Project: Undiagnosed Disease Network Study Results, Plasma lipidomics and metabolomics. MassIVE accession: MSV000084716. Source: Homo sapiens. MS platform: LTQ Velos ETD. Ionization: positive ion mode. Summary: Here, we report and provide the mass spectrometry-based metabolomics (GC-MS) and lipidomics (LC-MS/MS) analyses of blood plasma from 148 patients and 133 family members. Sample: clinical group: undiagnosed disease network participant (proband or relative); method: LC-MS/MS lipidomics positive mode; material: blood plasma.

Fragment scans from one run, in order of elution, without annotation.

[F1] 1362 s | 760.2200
Very strong [above 50% of base peak] at m/z 149.045,221.084,281.051,299.061,341.017,343.015,417.034.
Strong [20-50%] at m/z 282.051,283.048,301.059,355.070,357.067,359.029,415.037.

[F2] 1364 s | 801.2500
Very strong [above 50% of base peak] at m/z 183.983.
Medium [5-20%] at m/z 185.027,782.633,783.681.

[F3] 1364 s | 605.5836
Very strong [above 50% of base peak] at m/z 299.243,346.300,570.530,588.502.
Strong [20-50%] at m/z 587.577.
Medium [5-20%] at m/z 264.236,345.275,569.630.
Weak [below 5%] at m/z 265.322,300.248,545.537,547.425,568.846,586.461.

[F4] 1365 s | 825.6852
Very strong [above 50% of base peak] at m/z 183.977.
Strong [20-50%] at m/z 766.469,807.579.
Medium [5-20%] at m/z 765.538.
Weak [below 5%] at m/z 184.982,642.501,796.072.

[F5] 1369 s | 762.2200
Very strong [above 50% of base peak] at m/z 184.073,638.584.
Medium [5-20%] at m/z 146.982,149.045.
Weak [below 5%] at m/z 185.077,281.051,283.048,299.063,301.059,343.015,357.066,361.026,417.037,598.591.

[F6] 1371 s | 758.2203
Very strong [above 50% of base peak] at m/z 149.045,184.073,221.084,281.051,299.061,341.017,359.028,415.037.
Strong [20-50%] at m/z 225.043,355.070.
Medium [5-20%] at m/z 147.066,239.095,285.010,344.976.

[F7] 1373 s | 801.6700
Very strong [above 50% of base peak] at m/z 184.012.
Medium [5-20%] at m/z 185.014,782.661,783.632.
Weak [below 5%] at m/z 186.015.

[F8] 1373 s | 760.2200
Very strong [above 50% of base peak] at m/z 184.073.
Medium [5-20%] at m/z 149.045,221.084,225.043,281.051,282.051,283.048,299.061,301.059,341.018,343.015,359.028,361.026,417.035.

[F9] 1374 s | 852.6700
Very strong [above 50% of base peak] at m/z 184.010,852.670.
Strong [20-50%] at m/z 185.046,793.592.
Medium [5-20%] at m/z 186.037,669.585,792.588.
Weak [below 5%] at m/z 565.425,668.758.

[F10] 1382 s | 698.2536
Very strong [above 50% of base peak] at m/z 221.084,225.043.
Strong [20-50%] at m/z 149.045,239.095,281.051,295.103,299.062.
Medium [5-20%] at m/z 147.066,167.055,207.032,355.070,369.122.
Weak [below 5%] at m/z 209.012,313.114.

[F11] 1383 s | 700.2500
Very strong [above 50% of base peak] at m/z 149.045,221.084,225.043.
Strong [20-50%] at m/z 222.085,223.081,227.039,239.095,281.051,295.103,299.062.
Medium [5-20%] at m/z 207.032,283.048,297.100,301.059.

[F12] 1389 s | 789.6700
Very strong [above 50% of base peak] at m/z 184.035.
Medium [5-20%] at m/z 185.014,770.632,771.618.
Weak [below 5%] at m/z 186.013.

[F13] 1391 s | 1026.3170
Very strong [above 50% of base peak] at m/z 977.234.
Strong [20-50%] at m/z 976.551.
Medium [5-20%] at m/z 237.076,755.150.
Weak [below 5%] at m/z 311.085,607.139,681.111.

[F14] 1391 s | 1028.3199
Very strong [above 50% of base peak] at m/z 237.079.
Strong [20-50%] at m/z 238.080.
Medium [5-20%] at m/z 223.063,239.076,311.098.
Weak [below 5%] at m/z 163.060,207.068,313.095.

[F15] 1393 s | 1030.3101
Very strong [above 50% of base peak] at m/z 237.079.
Strong [20-50%] at m/z 238.079,239.076.
Medium [5-20%] at m/z 240.077.
Weak [below 5%] at m/z 163.062,207.067,223.066,224.064,225.054,313.096,328.385,391.388,553.046,950.695.

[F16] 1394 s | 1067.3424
Very strong [above 50% of base peak] at m/z 956.442,1011.910,1012.651.
Strong [20-50%] at m/z 1049.791.
Medium [5-20%] at m/z 896.586,900.846,925.524,1051.306.
Weak [below 5%] at m/z 311.038,880.832,917.370,948.403.

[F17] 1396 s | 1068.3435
Very strong [above 50% of base peak] at m/z 939.723,1014.607.
Strong [20-50%] at m/z 355.132,429.077,852.670,971.010,1010.348,1012.683,1013.370,1051.964.
Medium [5-20%] at m/z 785.455,910.625,983.809,1009.701.

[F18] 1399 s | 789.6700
Very strong [above 50% of base peak] at m/z 183.989.
Strong [20-50%] at m/z 184.985.
Medium [5-20%] at m/z 186.015,770.636,771.646.

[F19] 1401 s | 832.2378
Very strong [above 50% of base peak] at m/z 355.070.
Strong [20-50%] at m/z 149.045,221.084,281.051,299.062,341.018,415.037.
Medium [5-20%] at m/z 147.066,225.043,239.095,266.999,285.010,359.029,400.984.

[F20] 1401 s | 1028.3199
Very strong [above 50% of base peak] at m/z 237.079.
Strong [20-50%] at m/z 238.079.
Medium [5-20%] at m/z 223.063,239.076.
Weak [below 5%] at m/z 188.211,207.070,340.750,410.998,701.648,728.542,934.659.

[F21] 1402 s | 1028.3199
Very strong [above 50% of base peak] at m/z 979.233.
Strong [20-50%] at m/z 978.525.
Medium [5-20%] at m/z 236.962,757.210.
Weak [below 5%] at m/z 239.068,311.088,355.015,681.287,682.124,683.057,723.302,756.281.

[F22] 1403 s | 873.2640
Very strong [above 50% of base peak] at m/z 813.623,814.629.
Strong [20-50%] at m/z 854.758,855.907,856.689.
Medium [5-20%] at m/z 413.882,438.694,599.771,600.466,710.714,711.661,784.715,835.699,864.294.

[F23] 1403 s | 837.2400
Very strong [above 50% of base peak] at m/z 653.603.
Strong [20-50%] at m/z 777.596.
Medium [5-20%] at m/z 146.982,357.068,358.068,652.599,654.609.
Weak [below 5%] at m/z 149.045,221.084,283.048,301.059,355.069,356.070,778.604.

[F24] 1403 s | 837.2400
Very strong [above 50% of base peak] at m/z 777.620.
Strong [20-50%] at m/z 778.593.
Medium [5-20%] at m/z 355.077,356.086,357.078,358.077,359.074,653.621,776.805.
Weak [below 5%] at m/z 281.069,282.106,283.065,360.060,506.103.

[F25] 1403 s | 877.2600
Very strong [above 50% of base peak] at m/z 184.073.
Strong [20-50%] at m/z 693.543,694.541.
Weak [below 5%] at m/z 104.107,124.999,185.077,393.974,485.579,486.729,528.476,601.917,692.531,775.491,834.329.

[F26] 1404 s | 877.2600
Very strong [above 50% of base peak] at m/z 693.590,694.593.
Medium [5-20%] at m/z 184.197,640.452,692.648,816.659,817.639,818.612.
Weak [below 5%] at m/z 326.226,639.430,801.539,836.566,859.849,864.212.

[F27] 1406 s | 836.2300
Very strong [above 50% of base peak] at m/z 357.067,652.601.
Strong [20-50%] at m/z 149.045,221.084,223.081,281.051,283.048,301.059,355.070,356.070,358.068,653.604,776.592.
Medium [5-20%] at m/z 282.051.

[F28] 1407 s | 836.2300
Very strong [above 50% of base peak] at m/z 776.499.
Strong [20-50%] at m/z 356.983,777.500.
Medium [5-20%] at m/z 280.979,282.956,355.002,355.961,357.989,358.995,652.503.
Weak [below 5%] at m/z 266.883,431.085,505.105,653.579.

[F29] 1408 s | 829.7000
Very strong [above 50% of base peak] at m/z 183.972.
Strong [20-50%] at m/z 184.980,811.621.
Medium [5-20%] at m/z 186.034.
Weak [below 5%] at m/z 769.664,770.565,820.538.

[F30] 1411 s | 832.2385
Very strong [above 50% of base peak] at m/z 355.070.
Strong [20-50%] at m/z 149.045,221.084,281.051,285.009,299.061,341.017,359.028,415.036.
Medium [5-20%] at m/z 147.065,225.043,239.095,266.999,400.984.

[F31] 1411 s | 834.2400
Very strong [above 50% of base peak] at m/z 149.045,221.084,281.051,355.069,356.070,357.067.
Strong [20-50%] at m/z 225.043,283.048,285.010,299.061,341.017,359.029,417.032.
Medium [5-20%] at m/z 301.058.

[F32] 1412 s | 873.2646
Very strong [above 50% of base peak] at m/z 813.696,814.555,854.619.
Strong [20-50%] at m/z 586.689,689.492,691.282,812.759,830.513,855.709.
Medium [5-20%] at m/z 373.419,710.523,826.696,842.260,843.625.

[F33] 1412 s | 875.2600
Very strong [above 50% of base peak] at m/z 692.673,815.579,816.676.
Strong [20-50%] at m/z 691.952,845.852,856.638,865.961.
Medium [5-20%] at m/z 639.357,670.858,795.673,824.819,835.628,857.475,858.707.

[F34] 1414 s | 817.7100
Very strong [above 50% of base peak] at m/z 184.065.
Strong [20-50%] at m/z 185.053.
Medium [5-20%] at m/z 186.038,799.712.
Weak [below 5%] at m/z 757.760,761.728,798.745.

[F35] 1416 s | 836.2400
Very strong [above 50% of base peak] at m/z 652.600.
Strong [20-50%] at m/z 653.604,776.593.
Medium [5-20%] at m/z 146.982,184.073,221.085,357.067,777.595.
Weak [below 5%] at m/z 149.045,281.052,283.049,355.070,356.071,358.070.

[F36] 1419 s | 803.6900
Very strong [above 50% of base peak] at m/z 183.978.
Medium [5-20%] at m/z 184.946,784.556,785.595.
Weak [below 5%] at m/z 185.972.

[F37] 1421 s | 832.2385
Very strong [above 50% of base peak] at m/z 184.073,355.070.
Strong [20-50%] at m/z 149.045,221.084,281.051,299.061,514.830.
Medium [5-20%] at m/z 225.043,239.095,285.010,341.018,359.028,415.037,600.608.

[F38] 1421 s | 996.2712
Very strong [above 50% of base peak] at m/z 237.079.
Medium [5-20%] at m/z 149.045,163.060,221.084,223.064,281.051,299.063,311.097,341.017,355.069,359.028,415.038.
Weak [below 5%] at m/z 225.042,429.091.

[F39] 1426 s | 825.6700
Very strong [above 50% of base peak] at m/z 642.606,766.599.
Strong [20-50%] at m/z 641.604,765.597,825.681.
Medium [5-20%] at m/z 146.982,640.600.
Weak [below 5%] at m/z 620.625.

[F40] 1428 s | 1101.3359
Very strong [above 50% of base peak] at m/z 237.079.
Strong [20-50%] at m/z 238.080.
Medium [5-20%] at m/z 223.063,239.076.
Weak [below 5%] at m/z 163.060,207.068,281.051,311.098.

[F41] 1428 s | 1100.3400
Very strong [above 50% of base peak] at m/z 1051.218.
Strong [20-50%] at m/z 1050.604.
Medium [5-20%] at m/z 237.079,829.052.
Weak [below 5%] at m/z 311.064,355.101,607.158,755.078.

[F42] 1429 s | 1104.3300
Very strong [above 50% of base peak] at m/z 237.079.
Strong [20-50%] at m/z 238.080,239.076.
Medium [5-20%] at m/z 223.064,240.076.
Weak [below 5%] at m/z 163.060,207.067,222.092,224.065,225.047,281.050,311.097,312.099,313.096.

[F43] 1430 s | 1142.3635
Very strong [above 50% of base peak] at m/z 823.693.
Strong [20-50%] at m/z 764.751.
Medium [5-20%] at m/z 394.109,749.610,825.026,954.821,1005.791,1084.636,1098.915,1107.534,1125.883.
Weak [below 5%] at m/z 900.833,1121.640.

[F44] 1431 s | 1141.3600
Very strong [above 50% of base peak] at m/z 793.981,902.757,1081.752.
Strong [20-50%] at m/z 498.010,689.172,767.639,855.844,969.642,1009.868,1090.667,1096.029,1099.171,1105.125,1133.811.

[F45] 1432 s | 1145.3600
Very strong [above 50% of base peak] at m/z 521.356,824.684.
Strong [20-50%] at m/z 782.608,823.820,825.737,877.649,910.961,992.667,1018.513,1039.148,1040.633,1086.718,1093.138,1127.888.

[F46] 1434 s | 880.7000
Very strong [above 50% of base peak] at m/z 183.954.
Strong [20-50%] at m/z 184.938.
Medium [5-20%] at m/z 186.009,820.591.
Weak [below 5%] at m/z 593.478,594.438,696.606,821.740,862.795.

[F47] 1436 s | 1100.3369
Very strong [above 50% of base peak] at m/z 1052.201.
Strong [20-50%] at m/z 1051.436.
Medium [5-20%] at m/z 236.949,830.133.
Weak [below 5%] at m/z 237.999,310.996,829.054.

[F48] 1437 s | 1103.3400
Very strong [above 50% of base peak] at m/z 237.079.
Strong [20-50%] at m/z 238.080.
Medium [5-20%] at m/z 163.062,223.065,239.076,311.099.
Weak [below 5%] at m/z 225.057,240.077,368.195,607.531,739.799,740.418,950.097,1048.106.

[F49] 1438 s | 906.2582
Very strong [above 50% of base peak] at m/z 221.084,341.017,355.070,359.028.
Strong [20-50%] at m/z 149.045,225.043,239.095,281.051,285.009,299.061,415.036,429.088.
Medium [5-20%] at m/z 266.999,400.984.

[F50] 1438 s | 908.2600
Very strong [above 50% of base peak] at m/z 149.045,221.084,225.043,281.051,341.017,355.070,357.067,359.029.
Strong [20-50%] at m/z 285.009,299.061,342.018,343.016,356.070,361.026.

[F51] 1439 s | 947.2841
Very strong [above 50% of base peak] at m/z 887.668,928.947.
Strong [20-50%] at m/z 509.265,809.738,861.562,888.492,929.695.
Medium [5-20%] at m/z 548.498,560.332,607.162,884.717,911.249,915.690,930.727.

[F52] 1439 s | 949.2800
Very strong [above 50% of base peak] at m/z 692.214,888.662,889.656,890.777,932.054,932.860.
Strong [20-50%] at m/z 618.480,680.490,810.901,838.764,869.594,874.769,891.799,930.733.

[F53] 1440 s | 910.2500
Very strong [above 50% of base peak] at m/z 149.045,221.084,225.043,281.051,341.018,343.015,355.070,356.070,357.067,361.026.
Strong [20-50%] at m/z 223.081,283.048,342.018,359.031.

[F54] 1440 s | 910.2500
Very strong [above 50% of base peak] at m/z 431.019,432.044.
Strong [20-50%] at m/z 343.059,355.040,356.028,357.028,429.029,430.038,433.025.
Medium [5-20%] at m/z 283.060,341.007,341.992,357.994,359.030.

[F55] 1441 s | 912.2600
Very strong [above 50% of base peak] at m/z 149.045,221.084,223.081,225.044,283.048,343.015,357.068,358.068,359.063,361.028.
Strong [20-50%] at m/z 222.086,301.059,355.071,356.071.

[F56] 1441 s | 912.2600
Very strong [above 50% of base peak] at m/z 357.027,431.053,432.039,433.014.
Strong [20-50%] at m/z 342.981,343.960,356.032,358.024,359.038,429.009,430.069,434.008.
Medium [5-20%] at m/z 355.012,435.013.

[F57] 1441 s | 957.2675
Very strong [above 50% of base peak] at m/z 264.268.
Medium [5-20%] at m/z 252.268,265.272,282.279,632.635.
Weak [below 5%] at m/z 405.999,574.443,602.629,614.618,616.634,880.000.

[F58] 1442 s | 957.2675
Very strong [above 50% of base peak] at m/z 264.283,614.599,632.635.
Strong [20-50%] at m/z 615.702,633.695.
Medium [5-20%] at m/z 574.525,616.709,794.795,894.656,897.001,910.688,911.838,938.758,939.767.

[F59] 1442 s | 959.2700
Very strong [above 50% of base peak] at m/z 616.748,823.706,825.805,874.734,940.771,941.763.
Strong [20-50%] at m/z 614.607,633.734,634.716,869.368,898.233,899.675,900.642,913.571.

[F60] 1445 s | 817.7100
Very strong [above 50% of base peak] at m/z 184.019.
Strong [20-50%] at m/z 185.020,799.723.
Medium [5-20%] at m/z 186.031,671.675,693.586.
Weak [below 5%] at m/z 798.649,800.682.
